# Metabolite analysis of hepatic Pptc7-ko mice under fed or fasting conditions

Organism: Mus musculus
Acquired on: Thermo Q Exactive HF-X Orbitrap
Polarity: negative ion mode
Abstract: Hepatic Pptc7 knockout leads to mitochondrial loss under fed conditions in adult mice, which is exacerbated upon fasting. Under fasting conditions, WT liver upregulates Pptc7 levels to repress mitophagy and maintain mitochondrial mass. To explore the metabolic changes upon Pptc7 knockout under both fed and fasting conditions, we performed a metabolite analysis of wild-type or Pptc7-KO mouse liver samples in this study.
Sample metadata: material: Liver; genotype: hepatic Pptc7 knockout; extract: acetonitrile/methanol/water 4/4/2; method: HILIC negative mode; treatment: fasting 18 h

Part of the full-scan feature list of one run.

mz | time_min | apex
669.0464 | 11.15 | 1.2e6
280.0226 | 11.15 | 1.2e6
427.0017 | 11.15 | 9.6e5
211.0006 | 11.15 | 8.5e5
111.0188 | 11.15 | 6.8e5
457.0499 | 11.15 | 6.0e5
420.9953 | 11.16 | 2.4e6
112.0506 | 11.16 | 1.3e6
239.0227 | 11.16 | 1.1e6
504.9795 | 11.16 | 9.6e5
748.9870 | 11.16 | 8.1e5
574.9702 | 11.16 | 8.0e5
422.5285 | 11.16 | 6.5e5
134.0166 | 11.17 | 5.2e6
435.0205 | 11.17 | 5.0e6
236.9874 | 11.17 | 2.8e6
269.0334 | 11.17 | 1.5e6
272.0538 | 11.17 | 9.7e5
208.9338 | 11.17 | 8.2e5
362.9276 | 11.18 | 4.8e6
554.9540 | 11.18 | 4.1e6
326.9061 | 11.18 | 3.6e6
344.9171 | 11.18 | 3.5e6
500.9308 | 11.18 | 3.4e6
222.9772 | 11.18 | 3.4e6
268.9363 | 11.18 | 2.1e6
284.9498 | 11.18 | 1.7e6
304.1033 | 11.18 | 1.6e6
156.9354 | 11.18 | 1.2e6
196.8941 | 11.18 | 1.0e6
279.5660 | 11.18 | 9.1e5
235.9911 | 11.18 | 9.0e5
262.0565 | 11.18 | 7.8e5
536.9432 | 11.18 | 7.5e5
440.9040 | 11.18 | 6.8e5
370.9128 | 11.18 | 6.7e5
476.9768 | 11.18 | 6.3e5
211.9100 | 11.18 | 6.0e5
572.9652 | 11.18 | 5.8e5
492.0663 | 11.19 | 2.5e6
267.9390 | 11.19 | 2.0e6
420.8884 | 11.19 | 2.0e6
264.9336 | 11.19 | 1.7e6
140.9601 | 11.19 | 1.7e6
252.9143 | 11.19 | 1.2e6
170.9511 | 11.19 | 1.2e6
360.9218 | 11.19 | 1.1e6
131.0452 | 11.19 | 9.9e5
289.8875 | 11.19 | 9.5e5
296.0440 | 11.19 | 9.4e5
386.9830 | 11.19 | 8.8e5
187.0716 | 11.19 | 7.7e5
366.8648 | 11.19 | 7.2e5
283.9434 | 11.19 | 6.7e5
330.9699 | 11.19 | 6.2e5
248.9290 | 11.19 | 6.2e5
175.9361 | 11.19 | 5.9e5
340.9961 | 11.20 | 1.6e6
260.0772 | 11.20 | 1.5e6
85.0284 | 11.20 | 9.3e5
99.0076 | 11.20 | 8.5e5
313.0595 | 11.20 | 8.2e5
598.0003 | 11.20 | 6.1e5
379.9849 | 11.20 | 5.8e5
386.0332 | 11.21 | 4.2e6
166.0170 | 11.21 | 2.4e6
200.9931 | 11.21 | 1.3e6
578.1259 | 11.21 | 1.1e6
734.9818 | 11.21 | 1.1e6
499.0600 | 11.21 | 1.0e6
254.9909 | 11.21 | 7.6e5
338.9719 | 11.21 | 6.0e5
290.0880 | 11.21 | 3.2e6
152.0014 | 11.21 | 1.3e6
638.9926 | 11.21 | 7.6e5
437.0060 | 11.21 | 7.6e5
578.7805 | 11.21 | 5.6e5
581.9765 | 11.22 | 4.4e6
485.9887 | 11.22 | 2.8e6
209.0297 | 11.22 | 2.3e6
246.0615 | 11.22 | 1.8e6
129.0183 | 11.22 | 1.3e6
463.9776 | 11.22 | 7.1e5
353.0387 | 11.22 | 7.1e5
444.9954 | 11.22 | 6.4e5
228.0508 | 11.22 | 6.4e5
364.0819 | 11.22 | 6.3e5
853.0521 | 11.22 | 6.1e5
508.0114 | 11.22 | 6.1e5
187.1080 | 11.23 | 4.1e6
310.9017 | 11.23 | 3.9e6
165.0396 | 11.23 | 3.2e6
292.8911 | 11.23 | 3.2e6
336.8980 | 11.23 | 2.1e6
87.0077 | 11.23 | 1.8e6
276.9783 | 11.23 | 1.1e6
425.4531 | 11.23 | 1.0e6
350.0573 | 11.23 | 9.9e5
199.0006 | 11.23 | 9.5e5
467.9761 | 11.23 | 8.5e5
290.9940 | 11.23 | 8.2e5
116.9819 | 11.23 | 7.6e5
145.0973 | 11.23 | 5.8e5
147.0289 | 11.24 | 3.0e6
135.0288 | 11.24 | 2.7e6
272.8829 | 11.24 | 2.0e6
370.8683 | 11.24 | 1.2e6
196.9027 | 11.24 | 1.2e6
213.0164 | 11.24 | 1.1e6
173.0922 | 11.24 | 9.5e5
587.1272 | 11.24 | 7.1e5
273.8827 | 11.24 | 5.9e5
442.4852 | 11.24 | 5.6e5
407.0060 | 11.25 | 1.7e6
342.9657 | 11.25 | 1.4e6
355.5024 | 11.25 | 1.1e6
364.5078 | 11.25 | 9.8e5
502.9939 | 11.25 | 6.4e5
236.0230 | 11.25 | 5.6e5
220.1184 | 11.26 | 4.6e6
205.0347 | 11.26 | 4.0e6
146.0812 | 11.26 | 2.3e6
652.0459 | 11.26 | 1.7e6
523.1680 | 11.26 | 1.4e6
495.0420 | 11.26 | 1.3e6
369.0209 | 11.26 | 6.9e5
336.5103 | 11.26 | 5.4e5
241.0019 | 11.27 | 4.2e6
519.0530 | 11.27 | 3.3e6
349.9088 | 11.27 | 1.4e6
260.0882 | 11.27 | 7.5e5
363.0330 | 11.27 | 6.9e5
610.1124 | 11.27 | 6.8e5
249.0537 | 11.27 | 6.7e5
555.0086 | 11.27 | 6.0e5
542.9982 | 11.27 | 5.9e5
271.9312 | 11.28 | 2.1e6
332.1115 | 11.28 | 1.2e6
248.7291 | 11.28 | 8.8e5
253.0091 | 11.29 | 4.4e6
365.0014 | 11.29 | 3.4e6
480.9635 | 11.29 | 2.8e6
305.0276 | 11.29 | 2.6e6
538.9792 | 11.29 | 2.4e6
268.9737 | 11.29 | 2.2e6
540.9308 | 11.29 | 1.8e6
504.9097 | 11.29 | 1.7e6
250.9723 | 11.29 | 1.2e6
408.9214 | 11.29 | 1.2e6
522.9204 | 11.29 | 1.2e6
515.0334 | 11.29 | 1.1e6
168.9899 | 11.30 | 5.4e6
96.9685 | 11.30 | 5.1e6
462.9535 | 11.30 | 3.8e6
420.9969 | 11.30 | 2.3e6
152.9948 | 11.30 | 2.0e6
290.9397 | 11.30 | 1.9e6
341.0039 | 11.30 | 1.7e6
400.9707 | 11.30 | 1.6e6
274.9800 | 11.30 | 1.6e6
486.8989 | 11.30 | 7.9e5
308.9498 | 11.30 | 7.4e5
171.5547 | 11.30 | 6.2e5
558.9406 | 11.30 | 5.5e5
580.9352 | 11.30 | 5.5e5
246.9676 | 11.31 | 3.6e6
213.9609 | 11.31 | 2.1e6
334.9464 | 11.31 | 1.8e6
744.0842 | 11.31 | 1.7e6
386.9273 | 11.31 | 1.6e6
261.0013 | 11.31 | 1.5e6
234.0014 | 11.31 | 7.6e5
352.9571 | 11.31 | 6.7e5
472.0621 | 11.31 | 5.7e5
766.0645 | 11.31 | 5.7e5
424.9729 | 11.31 | 5.5e5
422.9486 | 11.32 | 4.8e6
404.9379 | 11.32 | 4.5e6
327.9602 | 11.32 | 4.1e6
328.9565 | 11.32 | 2.6e6
386.0619 | 11.32 | 2.6e6
378.0259 | 11.32 | 2.3e6
401.0250 | 11.32 | 1.9e6
500.9260 | 11.32 | 1.9e6
174.9460 | 11.32 | 1.3e6
410.5266 | 11.32 | 1.3e6
401.5212 | 11.32 | 1.1e6
460.9920 | 11.32 | 1.1e6
382.5290 | 11.32 | 1.0e6
294.9932 | 11.32 | 9.8e5
430.9344 | 11.32 | 8.5e5
482.9153 | 11.32 | 8.3e5
410.0076 | 11.32 | 8.3e5
301.0517 | 11.32 | 5.8e5
412.9236 | 11.32 | 5.5e5
111.0077 | 11.33 | 3.1e6
102.0550 | 11.33 | 2.7e6
236.9874 | 11.33 | 2.2e6
192.9107 | 11.33 | 1.4e6
694.2211 | 11.33 | 1.4e6
